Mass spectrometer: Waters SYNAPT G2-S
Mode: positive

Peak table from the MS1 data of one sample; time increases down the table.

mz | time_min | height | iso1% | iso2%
288.741 | 3.94 | 4.2e2 | - | -
1132.206 | 3.96 | 5.4e2 | - | -
515.185 | 3.97 | 4.6e2 | - | -
280.070 | 3.98 | 6.0e2 | - | -
348.294 | 3.98 | 7.2e2 | 31 | -
570.543 | 3.98 | 7.2e2 | - | -
1058.183 | 3.98 | 5.7e2 | - | -
346.278 | 3.98 | 4.5e2 | - | -
376.321 | 3.99 | 5.2e2 | - | -
613.115 | 3.99 | 5.2e2 | - | -
327.351 | 3.99 | 4.4e2 | - | -
202.161 | 4.02 | 4.9e2 | - | -
215.237 | 4.02 | 4.7e2 | - | -
340.678 | 4.02 | 4.2e2 | - | -
124.076 | 4.02 | 4.1e2 | - | -
332.935 | 4.02 | 4.3e2 | - | -
230.226 | 4.03 | 6.6e2 | - | -
388.356 | 4.04 | 6.7e2 | 31 | -
1057.210 | 4.04 | 5.6e2 | - | -
253.094 | 4.04 | 4.4e2 | - | -
111.082 | 4.04 | 4.2e2 | - | -
128.106 | 4.04 | 4.9e2 | - | -
215.235 | 4.04 | 4.7e2 | - | -
910.169 | 4.05 | 6.9e2 | 45 | -
551.579 | 4.05 | 5.0e2 | - | -
835.169 | 4.06 | 6.8e2 | - | -
516.239 | 4.13 | 4.9e2 | - | -
74.930 | 4.13 | 4.5e2 | - | -
376.351 | 4.13 | 4.2e2 | - | -
1129.287 | 4.14 | 5.0e2 | - | -
269.095 | 4.15 | 7.0e2 | - | -
96.921 | 4.15 | 4.4e2 | - | -
551.624 | 4.15 | 6.6e2 | - | -
488.502 | 4.15 | 6.1e2 | - | -
140.000 | 4.15 | 6.6e2 | - | -
115.956 | 4.15 | 6.2e2 | - | -
154.084 | 4.15 | 4.4e2 | - | -
542.565 | 4.18 | 4.4e2 | - | -
516.534 | 4.19 | 6.1e2 | - | -
516.233 | 4.19 | 5.8e2 | - | -
1058.290 | 4.19 | 4.8e2 | - | -
182.079 | 4.19 | 4.3e2 | - | -
280.093 | 4.19 | 5.5e2 | - | -
80.947 | 4.19 | 5.3e2 | - | -
332.944 | 4.19 | 4.1e2 | - | -
1131.300 | 4.20 | 6.9e2 | 59 | 43
910.241 | 4.20 | 6.4e2 | 51 | -
984.249 | 4.20 | 5.3e2 | - | -
614.167 | 4.20 | 4.3e2 | - | -
402.403 | 4.21 | 6.4e2 | - | -
460.472 | 4.21 | 6.3e2 | - | -
613.175 | 4.21 | 6.1e2 | - | -
96.921 | 4.21 | 5.7e2 | - | -
688.189 | 4.21 | 5.5e2 | 36 | -
114.892 | 4.21 | 5.4e2 | - | -
355.065 | 4.21 | 7.3e2 | - | -
111.090 | 4.21 | 6.6e2 | - | -
253.115 | 4.21 | 5.1e2 | - | -
140.001 | 4.23 | 7.0e2 | - | -
1131.310 | 4.23 | 4.7e2 | - | -
984.260 | 4.27 | 6.2e2 | 47 | 27
1058.276 | 4.27 | 5.6e2 | - | -
762.208 | 4.27 | 7.6e2 | 49 | -
281.047 | 4.27 | 6.3e2 | - | -
341.013 | 4.27 | 4.4e2 | - | -
538.156 | 4.28 | 6.4e2 | 33 | -
710.201 | 4.28 | 5.6e2 | - | -
332.299 | 4.32 | 4.3e2 | - | -
752.232 | 4.33 | 4.3e2 | - | -
710.194 | 4.36 | 4.8e2 | 51 | -
1057.295 | 4.38 | 4.7e2 | - | -
327.376 | 4.38 | 4.5e2 | - | -
516.536 | 4.38 | 6.5e2 | - | -
429.082 | 4.42 | 5.3e2 | - | -
762.216 | 4.42 | 4.6e2 | - | -
285.333 | 4.44 | 7.7e2 | - | -
269.095 | 4.44 | 6.5e2 | - | -
346.307 | 4.44 | 4.8e2 | - | -
488.501 | 4.44 | 4.6e2 | - | -
389.392 | 4.44 | 4.5e2 | - | -
332.921 | 4.44 | 4.4e2 | - | -
194.117 | 4.45 | 5.2e2 | - | -
537.165 | 4.45 | 5.1e2 | - | -
687.200 | 4.47 | 5.0e2 | - | -
688.188 | 4.47 | 4.7e2 | - | -
909.262 | 4.48 | 4.1e2 | - | -
1056.294 | 4.49 | 5.1e2 | - | -
281.045 | 4.50 | 6.8e2 | - | -
538.154 | 4.51 | 4.5e2 | - | -
1132.294 | 4.55 | 4.6e2 | - | -
516.234 | 4.56 | 4.8e2 | - | -
1057.287 | 4.60 | 8.0e2 | - | -
873.250 | 4.60 | 4.3e2 | - | -
1130.312 | 4.61 | 4.5e2 | - | -
835.212 | 4.65 | 4.7e2 | - | -
516.236 | 4.65 | 6.3e2 | - | -
1131.286 | 4.65 | 4.5e2 | - | -
348.324 | 4.65 | 6.2e2 | - | -
516.230 | 4.65 | 4.6e2 | - | -
281.047 | 4.69 | 5.3e2 | - | -
376.350 | 4.70 | 4.5e2 | - | -
335.335 | 4.70 | 6.8e2 | - | -
388.387 | 4.70 | 7.7e2 | - | -
1059.279 | 4.70 | 4.3e2 | - | -
522.589 | 4.70 | 4.2e2 | - | -
570.588 | 4.71 | 5.5e2 | - | -
202.177 | 4.72 | 4.7e2 | - | -
280.089 | 4.72 | 4.5e2 | - | -
752.222 | 4.72 | 8.6e2 | - | -
1058.281 | 4.72 | 4.7e2 | - | -
984.256 | 4.72 | 7.2e2 | - | -
1129.302 | 4.72 | 5.8e2 | - | -
1131.298 | 4.73 | 6.1e2 | 52 | 30
910.237 | 4.73 | 5.2e2 | - | -
1128.305 | 4.73 | 4.7e2 | - | -
285.331 | 4.74 | 6.0e2 | - | -
874.251 | 4.77 | 6.4e2 | - | -
948.269 | 4.77 | 4.8e2 | - | -
488.505 | 4.77 | 4.4e2 | - | -
949.260 | 4.77 | 4.4e2 | - | -
1057.278 | 4.80 | 7.0e2 | - | -
1130.293 | 4.81 | 7.1e2 | - | -
346.338 | 4.81 | 5.1e2 | - | -
346.342 | 4.84 | 4.3e2 | - | -
240.229 | 4.84 | 8.0e2 | - | -
332.896 | 4.84 | 4.8e2 | - | -
285.331 | 4.87 | 7.2e2 | - | -
1131.290 | 4.87 | 5.8e2 | - | -
983.245 | 4.87 | 5.0e2 | - | -
402.405 | 4.88 | 5.1e2 | - | -
906.256 | 4.88 | 8.1e2 | - | -
332.926 | 4.88 | 4.4e2 | - | -
570.587 | 4.89 | 5.2e2 | - | -
1128.294 | 4.89 | 7.3e2 | - | -
1056.283 | 4.92 | 8.0e2 | - | -
761.217 | 4.92 | 6.0e2 | - | -
281.048 | 4.92 | 4.2e2 | - | -
332.882 | 4.94 | 4.2e2 | - | -
612.165 | 4.95 | 5.5e2 | - | -
984.263 | 4.95 | 6.2e2 | - | -
460.466 | 4.95 | 4.7e2 | - | -
949.269 | 4.99 | 4.5e2 | - | -
202.176 | 5.00 | 5.4e2 | - | -
332.300 | 5.00 | 4.6e2 | - | -
332.983 | 5.01 | 5.7e2 | - | -
1130.303 | 5.01 | 5.2e2 | - | -
346.304 | 5.03 | 5.7e2 | - | -
1056.290 | 5.03 | 4.3e2 | - | -
402.400 | 5.04 | 5.9e2 | - | -
1131.294 | 5.04 | 5.0e2 | - | -
1129.304 | 5.05 | 4.6e2 | - | -
516.531 | 5.05 | 8.0e2 | - | -
1057.283 | 5.06 | 4.6e2 | - | -
835.216 | 5.07 | 5.7e2 | - | -
1054.286 | 5.08 | 7.5e2 | - | -
908.253 | 5.08 | 5.5e2 | 64 | -
873.251 | 5.10 | 4.9e2 | - | -
281.044 | 5.10 | 4.2e2 | - | -
402.405 | 5.10 | 4.2e2 | - | -
981.269 | 5.11 | 7.9e2 | - | -
570.588 | 5.12 | 4.1e2 | - | -
460.471 | 5.14 | 4.8e2 | - | -
612.164 | 5.15 | 4.2e2 | - | -
980.277 | 5.16 | 4.1e2 | - | -
1055.264 | 5.18 | 5.9e2 | - | -
612.170 | 5.18 | 5.1e2 | - | -
516.230 | 5.18 | 4.7e2 | - | -
1130.300 | 5.18 | 6.3e2 | - | -
983.268 | 5.23 | 5.2e2 | - | -
908.252 | 5.23 | 8.3e2 | - | -
612.173 | 5.28 | 5.5e2 | - | -
1129.306 | 5.28 | 4.5e2 | - | -
570.592 | 5.28 | 4.2e2 | - | -
982.244 | 5.31 | 6.5e2 | - | -
349.323 | 5.32 | 4.2e2 | - | -
542.558 | 5.33 | 4.2e2 | - | -
983.267 | 5.34 | 6.9e2 | - | -
542.553 | 5.35 | 4.8e2 | - | -
984.252 | 5.35 | 4.1e2 | - | -
242.282 | 5.35 | 5.8e2 | - | -
488.501 | 5.37 | 4.2e2 | - | -
909.251 | 5.38 | 6.0e2 | - | -
910.233 | 5.39 | 4.4e2 | - | -
1058.288 | 5.39 | 4.1e2 | 48 | -
202.177 | 5.39 | 4.8e2 | - | -
214.251 | 5.39 | 7.2e2 | - | -
460.470 | 5.39 | 4.6e2 | - | -
280.092 | 5.40 | 5.4e2 | - | -
550.623 | 5.40 | 7.9e2 | - | -
611.173 | 5.40 | 7.0e2 | - | -
335.334 | 5.40 | 5.2e2 | - | -
140.000 | 5.44 | 6.6e2 | - | -
949.267 | 5.44 | 5.3e2 | - | -
1128.287 | 5.49 | 5.5e2 | - | -
327.376 | 5.49 | 5.3e2 | - | -
984.266 | 5.51 | 4.4e2 | - | -
551.621 | 5.51 | 4.1e2 | - | -
570.588 | 5.56 | 5.5e2 | - | -
346.301 | 5.56 | 6.3e2 | 30 | -
269.095 | 5.56 | 5.6e2 | - | -
